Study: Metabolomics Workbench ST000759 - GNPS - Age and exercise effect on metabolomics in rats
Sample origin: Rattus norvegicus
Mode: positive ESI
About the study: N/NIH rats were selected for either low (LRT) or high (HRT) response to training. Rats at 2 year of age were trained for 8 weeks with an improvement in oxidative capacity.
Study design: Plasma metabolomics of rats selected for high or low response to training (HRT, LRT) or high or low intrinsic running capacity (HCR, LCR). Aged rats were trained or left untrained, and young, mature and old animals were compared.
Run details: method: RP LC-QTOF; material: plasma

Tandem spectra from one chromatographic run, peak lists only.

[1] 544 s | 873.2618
873.2613   100
184.0707   7
813.4368   5
59.0632   4
786.6037   3
185.0750   1
483.2769   1
589.4810   1
870.8681   1
760.2015   1
125.0058   1
855.7543   1
795.3599   1
743.4272   1

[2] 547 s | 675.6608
640.6259   100
360.3513   21
675.6637   12
658.6361   2

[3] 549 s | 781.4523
781.4527   100
680.6183   60
746.6230   13
407.4128   6
88.1127   4
696.5761   4
722.4755   4
598.4889   4
743.4489   3
764.6296   3
763.6142   2
522.4543   2
696.6075   2
722.5001   2

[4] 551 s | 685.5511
369.3501   100
685.5511   97
468.4137   41
317.2096   35
467.4047   22
440.3811   22
524.4745   17
384.3146   16
412.3458   15
411.3400   12
383.3158   11
439.3754   10
496.4431   10
552.4987   8

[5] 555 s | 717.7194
59.0626   100
184.0739   31
640.6331   24
60.0832   20
327.2483   11
88.1130   9
700.5793   6
59.0842   5
60.0642   4

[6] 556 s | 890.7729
855.7375   100
890.7699   93
577.5126   21
599.5036   18
573.4860   18
575.4987   12
601.5152   10
591.4924   8
837.7324   8
617.5038   6
873.7491   6
603.5290   5
261.2219   4
593.5016   4

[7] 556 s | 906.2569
906.2520   100
429.0838   12
355.0682   10
341.0149   4
281.0498   4
221.0803   2
870.7064   2
400.9833   2
415.0456   1
503.1037   1
207.0314   1
605.4877   1
577.5171   1
295.1004   1

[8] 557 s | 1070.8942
680.6151   100
413.2652   81
1070.8900   61
679.6079   3
411.9643   2
680.4802   2
663.4494   2

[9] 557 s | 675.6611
640.6238   100
360.3508   15
675.6614   10
658.6326   2

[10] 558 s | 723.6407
663.4495   100
370.3530   36
688.6456   36
88.1138   30
59.0639   29
371.3609   26
688.6178   26
607.3848   25
660.6617   25
369.3481   20
424.3842   20
608.5693   20
706.6304   15
636.6541   14

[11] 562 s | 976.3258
976.3278   100
88.1131   21
911.4785   7
921.7164   2
894.6989   2
923.5151   2
891.4658   2
833.5502   1
833.5686   1
833.5971   1
945.6799   1

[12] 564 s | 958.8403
647.4981   100
623.4989   43
941.7176   25
88.1130   12
613.4758   12
637.4758   4
337.2729   4
639.4957   4
605.5497   4
621.4824   4
649.5110   3
661.4727   2
339.2858   2

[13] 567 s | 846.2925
846.2887   100
221.0860   17
295.1032   15
369.1180   13
542.4892   8
786.5438   7
207.0343   7
589.4796   6
281.0531   5
786.4467   5
443.1349   5
573.4578   4
184.0726   4
685.5410   4

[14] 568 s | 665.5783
665.5728   100
370.3561   50
371.3526   30
296.2314   29
369.3531   23
295.2266   18
278.2156   15
648.4638   9
279.2220   8
277.2202   7
297.2311   7
368.3425   7
630.5175   5
630.5410   4

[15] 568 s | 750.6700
750.6696   100
88.1139   26
493.4201   1
715.5818   1

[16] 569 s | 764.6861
764.6766   100
102.1286   18
575.5015   13
467.4068   12
579.5317   11
491.4061   7
465.3915   7
493.4212   6
547.4672   4
519.4365   4
184.0712   1
369.3510   1
603.5334   1
88.1139   1

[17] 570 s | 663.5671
663.5626   100
369.3505   81
295.2258   24
607.3851   22
495.2617   22
551.3239   20
576.4119   15
277.2110   12
562.4023   9
439.1971   8
102.1281   4
147.1210   3
229.2004   3
175.1480   3

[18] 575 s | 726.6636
726.6555   100
537.4825   23
467.4099   22
481.4228   17
453.3892   16
509.4497   13
439.3790   6
523.4680   4
551.4955   4
691.6464   3
495.4451   3
565.5082   3
708.6260   2
88.1117   2

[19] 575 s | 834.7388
575.4984   100
577.5141   54
184.0719   36
88.1130   14
549.4824   10
603.5190   4
817.6679   4
523.4633   3
774.4992   3
551.4885   3
481.3939   3
817.6929   3
651.5382   2
603.5426   2

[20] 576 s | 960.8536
649.5138   100
625.5147   97
647.4987   44
943.7343   32
623.4990   25
615.4978   15
88.1128   12
639.4951   12
339.2874   8
943.7773   6
673.5165   5
957.7054   5
925.7151   4
337.2654   4

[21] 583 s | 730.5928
369.3528   100
713.5782   13
712.5823   7
712.5690   6
712.5396   6
713.5522   5
147.1147   5
233.2168   4
184.0733   4
259.2386   4
243.2172   3
133.0941   3
339.2895   2
287.2844   2

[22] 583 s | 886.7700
575.5009   100
869.7161   20
613.4778   4
577.5172   3
627.5322   2

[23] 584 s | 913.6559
913.6642   100
602.5203   10
601.5170   6
896.7336   4
88.1134   2
600.4977   2
599.5047   1
614.4782   1
910.7219   1
600.5212   1
812.5984   1
910.8171   1
575.4973   1

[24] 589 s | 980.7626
980.7684   100
963.7205   49
898.6929   14
635.4971   11
659.4969   4
291.2332   4
655.4897   3
945.7828   2
647.5056   2
661.5234   2
598.4861   1
102.1273   1
927.7748   1
293.2268   1

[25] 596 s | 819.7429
574.4852   100
546.4570   96
524.4709   76
522.4553   69
576.5021   52
548.4710   51
545.4529   50
802.6890   46
573.4847   42
521.4535   42
523.4691   40
520.4384   34
602.5174   33
547.4690   25

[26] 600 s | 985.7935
985.7839   100
900.7045   40
925.7098   14
927.7220   10
903.7090   3
649.5116   2
59.0636   2
903.7480   2
625.5174   1
621.4853   1
671.5055   1
88.1151   1
623.5046   1
652.5294   1

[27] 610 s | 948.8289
931.7664   100
601.5158   90
651.5307   86
649.5137   74
627.5236   37
599.5000   32
626.5172   28
603.5246   18
625.5141   18
602.5195   16
339.2885   11
629.5388   10
624.5004   8
913.7584   8

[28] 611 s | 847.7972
574.4880   100
576.5032   67
550.4885   66
573.4847   52
549.4851   39
575.4996   34
548.4724   28
602.5189   27
552.5029   27
830.7263   27
547.4689   15
551.5005   15
601.5153   9
578.5181   9

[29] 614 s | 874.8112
577.5071   100
601.5070   92
576.5027   85
857.7440   79
600.5026   70
575.4960   64
578.5181   35
579.5220   34
574.4875   26
599.5000   20
839.7336   11
603.5228   10
573.4819   9
602.5184   7

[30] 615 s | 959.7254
959.7258   100
877.7211   99
901.7159   16
102.1289   12
942.7744   4
954.7632   3
116.1438   3
103.1318   3
631.6074   2

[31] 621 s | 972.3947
972.3927   100
651.5350   78
627.5266   75
907.7665   51
577.5178   41
625.5177   35
603.5377   35
601.5045   31
575.5068   31
671.4990   29
88.1135   28
924.8049   20
955.7724   18
904.7393   15

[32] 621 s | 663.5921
370.3531   100
369.3489   99
607.3895   36
576.4135   22
495.2621   20
551.3170   19
562.3936   11
243.2112   9
551.3452   8
161.1342   6
439.2041   6
102.1296   6
121.1026   6
562.4155   5

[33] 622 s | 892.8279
892.8180   100
88.1130   15
857.7007   8
827.6483   5
875.7552   3
875.6974   2
323.0989   2
575.3678   2
889.8979   2
576.5082   2
874.8421   1
577.5154   1
636.5110   1
622.4722   1

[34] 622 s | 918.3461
918.3433   100
613.8865   98
612.8810   18
614.8939   17

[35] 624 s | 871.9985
184.0687   100
601.5049   90
598.4590   90

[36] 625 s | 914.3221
914.3183   100
610.8688   51
609.8619   45
611.8748   40
612.8806   23
613.8857   10
608.8569   5
614.8886   1

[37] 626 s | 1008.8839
1008.8822   100
102.1280   12
100.1144   1
88.1138   1
907.7883   1
603.5281   1
923.6771   1
907.7566   1
906.7405   1

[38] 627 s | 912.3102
912.3096   100
608.8577   24
609.8629   23
607.8498   22
610.8703   15
611.8743   12
612.8802   9
613.8834   3
905.7536   2
591.5316   2
606.8397   2
895.7592   1

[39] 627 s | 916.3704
611.8755   100
612.8823   92
613.8883   41
610.8700   12
614.8902   5

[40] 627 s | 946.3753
946.3747   100
611.8865   4
88.1133   4
612.8822   3
613.8853   3
610.8762   1

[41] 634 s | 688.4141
369.3519   100
503.2999   74
653.4519   37
133.0841   28
671.4958   26
161.1236   18
177.1120   15
397.2242   11
89.0570   9
147.1132   7
369.3245   5
102.1256   4
653.4176   4
88.1117   3

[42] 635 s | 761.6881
761.6824   100
88.1137   69
184.0737   31
89.1177   11
88.0783   7
695.5891   5
185.0714   3
695.5649   2

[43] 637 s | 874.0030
574.4855   100
576.5093   89
600.5099   53
575.4973   44
786.6169   36
602.5215   35
600.4767   35
578.5220   32
599.4833   31
575.5211   29
856.7732   28
576.5365   22
856.7225   19
599.4954   17

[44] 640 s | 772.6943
671.5702   100
772.6960   64
184.0730   22
100.1134   21
343.1929   17
344.1990   17
369.3455   15
370.3487   8
737.5963   5
754.7450   4
712.5177   4
385.3516   3
551.4981   2
303.2329   2

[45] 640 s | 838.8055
565.5175   100
551.5021   54
537.4858   47
579.5316   45
593.5464   5
523.4684   2

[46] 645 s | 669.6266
371.3572   100
370.3539   82
669.6250   69
372.3607   46
369.3496   24
161.1315   3
147.1167   2
162.1360   2

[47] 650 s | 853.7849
853.7884   100
580.5333   32
552.5039   18
579.5312   16
551.5012   11
608.5719   2
566.5155   1
239.2369   1
802.5985   1
524.4631   1
664.6205   1
565.5291   1
523.4675   1

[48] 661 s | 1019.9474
1019.9427   100
937.8169   52
369.3497   37
737.6849   4
961.8106   2
161.1314   2
731.6484   1
651.6076   1

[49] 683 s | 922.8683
922.8693   100
649.6046   35
551.4974   13
663.6230   7
621.5759   5
537.4822   5
677.6436   4
579.5291   3
523.4664   3
577.5124   2
635.5905   2
565.5120   1
509.4487   1
369.3494   1

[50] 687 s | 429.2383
429.2391   100
165.0903   53
163.1118   11
205.1210   9
191.1064   8
177.0905   7
149.0959   6
219.1375   5
88.1140   5
102.1291   5
411.3603   4
401.3387   3
175.1102   3
233.1552   3

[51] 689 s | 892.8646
892.8589   100
619.5966   74
593.5834   67
857.7050   35
827.6562   34
621.6132   23
591.5663   18
577.5191   15
875.8307   14
575.3718   11
832.7168   6
875.6998   5
323.0983   5
605.5458   5

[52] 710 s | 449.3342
449.3382   100
59.0631   51
102.1282   3
88.1130   2
387.0900   1
350.3418   1

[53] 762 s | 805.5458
805.5486   100
414.2670   65
413.2648   38
415.2710   35
746.4869   4
743.4614   4
745.5157   4
622.4773   3
301.1419   3
622.5014   2
600.5055   2
742.5135   2
621.4857   2
746.4619   2

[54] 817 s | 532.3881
515.4103   100
532.3817   41
329.2132   35
143.0157   26
515.3571   10
115.0215   4
403.2315   3
161.0260   3
55.0203   2
347.2249   2
277.2149   2

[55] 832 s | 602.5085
88.1131   100
212.1170   20
417.2585   15
585.4258   14
416.2565   12
542.1988   6
133.0869   5
525.2075   4
177.1127   4
384.3227   4
415.2519   3
89.0608   3
482.2127   2
441.3795   2

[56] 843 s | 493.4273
102.1289   100
103.1319   27
60.0842   2
476.2998   2

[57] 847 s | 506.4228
116.1434   100
506.4165   60
88.1131   30
102.1278   6
471.2280   2

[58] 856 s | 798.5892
391.2826   100
149.0229   21
279.1579   8
167.0327   7
261.1454   3
408.3106   3
113.1318   2

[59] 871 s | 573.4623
573.4620   100
59.0629   17
513.1913   6
413.2676   4
415.2613   3
556.4215   3
538.4866   3
88.1122   3
453.1884   2
513.2468   1
453.1725   1
412.3495   1
356.2951   1

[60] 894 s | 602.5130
88.1133   100
212.1165   18
417.2562   11
416.2571   7
567.4570   6
585.4345   5
133.0869   4
585.4188   4
441.3888   3
525.2205   3
384.3127   3
413.2672   3
555.2623   2

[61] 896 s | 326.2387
88.1128   100
326.2427   83
309.2239   20
265.9525   15
107.9671   7
239.1491   7
89.1152   5
265.9949   4
265.9765   4
102.1278   4
239.1681   3
59.0528   3
242.1853   2
171.1157   2

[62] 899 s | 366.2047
279.0923   100
88.1130   57
201.0453   11
349.2961   2

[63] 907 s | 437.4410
88.1132   100
437.4439   80
392.2870   23
149.0226   18
256.9636   15
350.3394   14
377.1988   14
150.0261   8
102.1280   6
377.2452   5
420.3178   5
377.0575   5
350.2212   4
167.0319   3

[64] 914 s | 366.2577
279.0925   100
88.1133   62
366.2612   16
201.0457   10
203.0521   2

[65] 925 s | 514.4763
88.1130   100
514.4814   99
413.2638   89
329.2004   19
328.2053   14
133.0849   9
301.1373   9
479.4398   8
102.1302   6
454.1727   6
429.2524   6
427.3129   6
100.1139   5
497.3947   5

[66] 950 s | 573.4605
573.4567   100
59.0627   13
413.2645   3
513.2306   3
538.4902   3
556.4202   3
415.2679   3
384.3181   3
355.2895   2
538.4722   2
453.1803   2
513.1633   2
499.3205   2
513.1862   2

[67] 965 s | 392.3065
149.0231   100
150.0263   50
167.0332   13
280.1617   7
168.0367   6
279.1585   4
71.0873   3
113.1328   2
57.0727   2
262.1509   2

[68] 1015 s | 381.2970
381.2958   100
102.1289   10
260.9569   10
88.1134   6
280.0975   5
320.9434   5
321.0186   3
103.1312   3
364.3127   3
280.1623   2
196.1289   1
298.1443   1
279.0929   1
195.1232   1

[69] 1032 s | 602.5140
88.1135   100
212.1178   22
417.2583   20
416.2524   13
585.4441   6
525.2186   5
415.2578   4
133.0845   4
385.3099   4
585.4156   3
441.3789   2
89.0613   2
585.3824   2

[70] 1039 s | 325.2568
88.1131   100
238.1543   18
242.1854   14
208.1703   11
264.9878   10
265.0391   5
308.2579   4
223.1056   4
196.1420   4
84.0817   4
283.1679   4
127.0874   3
180.1740   3
221.0791   2

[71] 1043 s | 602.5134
88.1131   100
212.1172   20
417.2522   10
416.2565   7
417.2648   5
133.0847   5
177.1122   4
89.0612   3
585.4355   3
585.4088   3
555.2706   3
385.3160   3
525.2136   3
441.3879   2

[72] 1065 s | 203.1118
82.9994   100
143.0549   98
101.0095   69
203.1119   32
143.0192   16
102.1283   9
161.0660   7
101.9521   7
102.0927   5
111.0060   4
120.9673   4
173.1064   3
119.0207   2

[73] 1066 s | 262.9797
262.9807   100
143.0555   73
203.1122   62
104.9929   43
101.0093   43
82.9997   33
203.0753   32
132.1385   28
143.0188   19
180.9784   7
101.9511   5
203.0331   5
161.0656   5
162.0081   3

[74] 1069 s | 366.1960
279.0921   100
366.1974   38
88.1132   36
201.0452   10
331.9474   3
223.1079   2
314.9237   2

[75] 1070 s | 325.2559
88.1133   100
325.2598   49
242.1863   18
238.1529   16
223.1100   14
220.9744   11
208.1684   11
308.1766   8
127.0892   8
196.1438   8
84.0834   7
308.2643   7
267.1565   6
196.1024   6

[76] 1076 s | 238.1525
88.1132   100
238.1538   64
196.1427   17
84.0823   11
136.9203   10
196.1072   8
221.1503   8
154.0965   6
89.1169   6
137.0341   5
154.0614   5
98.9762   5
112.0517   4
87.0458   4

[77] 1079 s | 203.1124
143.0554   100
82.9989   94
101.0089   78
203.1115   32
143.0186   14
111.0046   4
143.0332   3
161.0647   3
102.0942   3
125.0457   3
161.9650   3
119.0213   2

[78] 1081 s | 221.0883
82.9995   100
100.9741   94
143.0560   88
203.1134   73
101.0089   63
161.0310   60
98.9765   55
203.0772   51
221.0873   41
143.0200   40
161.0683   24
161.0939   23
179.1138   22
160.9881   21

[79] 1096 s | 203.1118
82.9990   100
143.0551   90
101.0089   69
203.1119   41
143.0187   14
161.0654   5
111.0041   3
102.0932   2

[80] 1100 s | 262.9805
143.0548   100
203.1118   84
101.0091   54
82.9990   35
262.9806   30
203.0746   29
143.0188   23
104.9929   13
161.0655   5
180.9789   4
101.9505   3
111.0037   2
142.9744   2
203.1453   2
